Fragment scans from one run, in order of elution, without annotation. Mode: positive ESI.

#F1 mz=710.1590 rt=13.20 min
STRONG: 710.1650
WEAK: 323.2936, 331.1133, 343.2075, 365.2124, 406.3428, 445.3149, 509.7522, 526.9665, 548.1571, 593.3373, 609.4049, 624.4305, 627.4161, 635.4127, 639.5782, 647.3892, 665.4650, 680.4319, 696.5894

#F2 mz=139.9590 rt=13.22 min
STRONG: 98.9901, 100.0742, 100.0845
WEAK: 58.0281, 80.0533, 80.9715, 98.0652, 98.1045, 122.1018

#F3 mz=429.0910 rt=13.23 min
STRONG: 135.1250, 147.0697, 148.9469, 172.0573, 184.0117, 211.0015, 217.0657, 261.1374, 275.1676, 298.0841, 307.2390, 310.1424, 341.0149, 345.1330, 368.1551, 383.1341, 385.2824, 393.2985, 412.1786

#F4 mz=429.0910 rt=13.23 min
STRONG: 147.0718, 161.1377, 173.0765, 177.0912, 181.0367, 219.1079, 249.1444, 260.0970, 268.7303, 274.0555, 317.2102, 361.2675

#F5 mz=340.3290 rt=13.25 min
STRONG: 74.0968, 95.0869, 116.0600, 116.1062, 144.1364, 155.0348, 171.0898, 180.1044, 205.1257, 211.0323, 220.1047, 237.1339, 282.1478, 301.0838

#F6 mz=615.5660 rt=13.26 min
STRONG: 95.0861, 222.1411, 239.1463, 243.0199, 301.1178, 348.1860, 386.3807, 395.1707, 417.2604, 596.0963, 603.9547

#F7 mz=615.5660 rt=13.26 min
STRONG: 119.0342, 176.1051, 475.3446, 501.8911, 591.4351

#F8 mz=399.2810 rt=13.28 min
STRONG: 121.0640, 160.0492, 217.0992, 217.1099, 223.0931, 235.1271, 259.1409, 293.1354, 381.1859, 381.3109, 382.2056

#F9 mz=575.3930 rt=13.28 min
STRONG: 575.3965
WEAK: 283.2696, 349.2210, 422.2415

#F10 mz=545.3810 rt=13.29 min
STRONG: 291.1381, 379.1552, 403.1542, 422.9662, 454.2686, 500.2839

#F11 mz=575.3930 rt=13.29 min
STRONG: 205.1663, 261.9800, 518.2544, 557.3188

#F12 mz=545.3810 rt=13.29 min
STRONG: 151.1030, 225.0987, 231.1969, 289.0544, 321.2044, 434.0639

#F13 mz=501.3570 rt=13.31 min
STRONG: 167.1079, 247.0457, 281.1483, 295.1764, 319.1442
WEAK: 87.0249, 133.0638, 133.0870, 369.2560, 483.2473

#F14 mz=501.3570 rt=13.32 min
STRONG: 135.0715, 165.0359, 167.0581, 190.0142, 253.1456, 256.0220, 277.1624, 295.1776, 295.1897, 313.1317, 379.8079, 391.0981, 420.8846, 467.1530

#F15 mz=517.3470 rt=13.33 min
STRONG: 130.1581, 238.1580, 477.1433, 491.1367

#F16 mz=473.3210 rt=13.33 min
STRONG: 221.1177, 221.9908, 231.0475, 239.2429, 251.1175, 307.1099, 361.1445, 363.1911, 413.1934, 446.2379

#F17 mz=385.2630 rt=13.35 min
STRONG: 138.0619, 151.0761, 217.1047, 235.0284, 273.1317, 331.0506, 341.2532, 351.2181

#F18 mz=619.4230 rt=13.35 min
STRONG: 97.1078, 161.1393, 282.2034, 318.2124, 319.1852, 419.1532, 556.4215, 584.5769, 602.5001

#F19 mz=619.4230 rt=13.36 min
STRONG: 156.9829, 229.1585, 347.0947, 531.3453, 535.1516, 603.5529, 607.8252

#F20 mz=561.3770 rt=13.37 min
STRONG: 121.0992, 131.0859, 372.9771, 487.2073, 501.1427, 533.3138, 561.3765

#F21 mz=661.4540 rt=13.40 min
STRONG: 661.4615
WEAK: 277.2445, 280.2657, 329.2025, 351.1749, 412.0161, 415.2557, 452.0860, 489.3557, 490.3475, 494.2596, 563.0600, 621.9272, 649.8123

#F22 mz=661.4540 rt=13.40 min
STRONG: 111.1126, 489.3507, 620.0714, 644.5726

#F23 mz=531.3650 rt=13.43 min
STRONG: 74.0959, 116.1069, 117.0753, 133.0952, 317.2460, 457.4021, 496.2207, 514.0934

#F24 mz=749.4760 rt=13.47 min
STRONG: 749.4748
WEAK: 389.3246, 555.3406, 629.4955, 703.4694, 715.5358, 720.4718, 722.5090

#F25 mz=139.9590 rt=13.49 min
STRONG: 80.9725, 100.0749
WEAK: 58.0288, 70.0651, 80.9790, 81.0343, 98.9633, 115.0551

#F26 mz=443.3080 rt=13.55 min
STRONG: 117.0834, 199.0729, 227.1293, 315.1564, 331.1653, 364.8304

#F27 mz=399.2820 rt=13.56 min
STRONG: 93.0245, 95.0844, 121.1042, 133.0666, 165.0535, 192.0993, 193.0807, 199.0683, 259.0953, 342.0155, 372.2025, 381.1271

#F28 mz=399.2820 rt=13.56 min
STRONG: 101.1017, 116.0568, 123.0390, 133.0680, 150.0609, 155.0957, 192.0988, 381.0528, 381.2108

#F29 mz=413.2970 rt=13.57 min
STRONG: 111.0797, 125.0218, 137.0570, 165.0924, 207.1039, 270.1090, 290.8609, 332.2833, 395.1716

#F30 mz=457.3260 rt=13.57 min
STRONG: 133.0638, 135.0769, 165.0354, 191.0854, 261.0983, 277.1504, 295.1789, 315.1478, 315.1691, 341.2490, 417.1653

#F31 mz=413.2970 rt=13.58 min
STRONG: 122.0604, 166.9174, 245.1868, 305.2009, 356.2856, 381.1654, 395.1867

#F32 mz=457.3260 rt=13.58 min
STRONG: 55.0563, 58.0737, 135.0841, 167.0484, 185.0921, 292.9290

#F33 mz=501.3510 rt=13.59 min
STRONG: 118.1087, 249.1459, 295.1707, 295.1886, 308.1409, 331.2045, 417.3220

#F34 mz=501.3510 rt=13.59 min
STRONG: 93.0663, 135.0826, 151.0864, 153.1240, 277.1689, 281.0422, 295.1705, 295.1810, 396.1387, 411.1931, 458.3816

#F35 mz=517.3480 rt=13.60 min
STRONG: 100.1064, 126.9762, 127.0719, 151.0416, 329.0197, 418.2711

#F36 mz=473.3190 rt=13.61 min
STRONG: 158.1917, 181.0486, 263.0724, 316.1657, 441.0712, 473.3138

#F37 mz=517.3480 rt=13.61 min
STRONG: 147.0626, 281.0542, 363.1778, 482.1222, 499.2755, 500.2223

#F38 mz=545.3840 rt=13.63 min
STRONG: 133.0779, 153.0481, 203.1632, 302.2417

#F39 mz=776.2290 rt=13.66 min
STRONG: 223.0628, 281.0545, 297.0846, 341.0204, 355.0675, 356.0718, 371.1005, 372.1001, 429.0928, 430.0987, 445.1149, 445.1306, 446.1230, 503.1167
WEAK: 115.0011, 116.1076, 149.0487, 266.9879, 273.9977, 282.0606, 294.0329, 297.0957, 372.1253, 430.0789, 504.1264, 519.1381, 620.3093, 727.1741

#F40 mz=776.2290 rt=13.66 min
STRONG: 223.0642, 281.0505, 297.0846, 355.0709, 371.1015, 372.1098, 429.0899, 430.0881, 445.1248
WEAK: 147.0681, 207.0386, 221.0842, 266.9946, 281.0643, 282.0582, 297.0999, 341.0202, 342.0210, 355.0988, 356.0709, 372.0938, 415.0521, 430.1116, 446.1255, 503.1040, 503.1238, 504.1081, 520.1572

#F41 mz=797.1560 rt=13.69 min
STRONG: 797.1616
WEAK: 214.1583, 552.4910, 624.4423, 739.7156, 795.1976

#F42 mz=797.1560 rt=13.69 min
STRONG: 797.1658
WEAK: 464.7348, 524.4752, 579.2314, 580.5250, 582.8568, 779.5455, 782.4376

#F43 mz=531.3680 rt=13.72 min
STRONG: 286.1919, 289.9734

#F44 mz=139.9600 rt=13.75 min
STRONG: 69.0351, 80.9725, 80.9771, 100.0751
WEAK: 89.9357, 98.0649, 98.9890, 107.0371, 115.0540

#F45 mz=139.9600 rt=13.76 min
STRONG: 80.9695, 100.0775
WEAK: 62.9643, 98.9854

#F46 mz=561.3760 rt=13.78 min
STRONG: 95.0872, 297.1299, 395.1117, 487.2930, 514.1281, 550.7948

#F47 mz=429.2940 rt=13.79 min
STRONG: 181.1666, 271.1944, 293.1145, 388.3778

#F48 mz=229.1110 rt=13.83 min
STRONG: 148.0830, 148.0907
WEAK: 66.0319, 107.0593, 107.0652, 117.0727, 156.0922, 173.1141, 174.1358, 189.1208, 200.1218, 201.0932, 213.1444, 215.1694

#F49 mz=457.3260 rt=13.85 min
STRONG: 457.3266
WEAK: 89.0576, 135.0873, 147.1185, 184.1419, 275.1195, 295.1677, 295.1841, 300.7093, 315.1557, 432.9781

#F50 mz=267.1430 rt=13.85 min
STRONG: 98.9831, 98.9916
WEAK: 80.9725, 80.9781, 80.9828, 100.0815, 137.1030, 223.9812, 226.1606

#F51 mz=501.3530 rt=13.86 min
STRONG: 165.0403, 166.0486, 187.1142, 277.1710, 295.1771, 379.7997, 491.8484
WEAK: 187.1069, 315.1683, 456.8753

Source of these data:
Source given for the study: cover crops
Preparation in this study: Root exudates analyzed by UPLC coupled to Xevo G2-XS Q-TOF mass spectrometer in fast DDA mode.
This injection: material: root exudate
Title: CoverCrop RootExudates LCMS/MS DDA
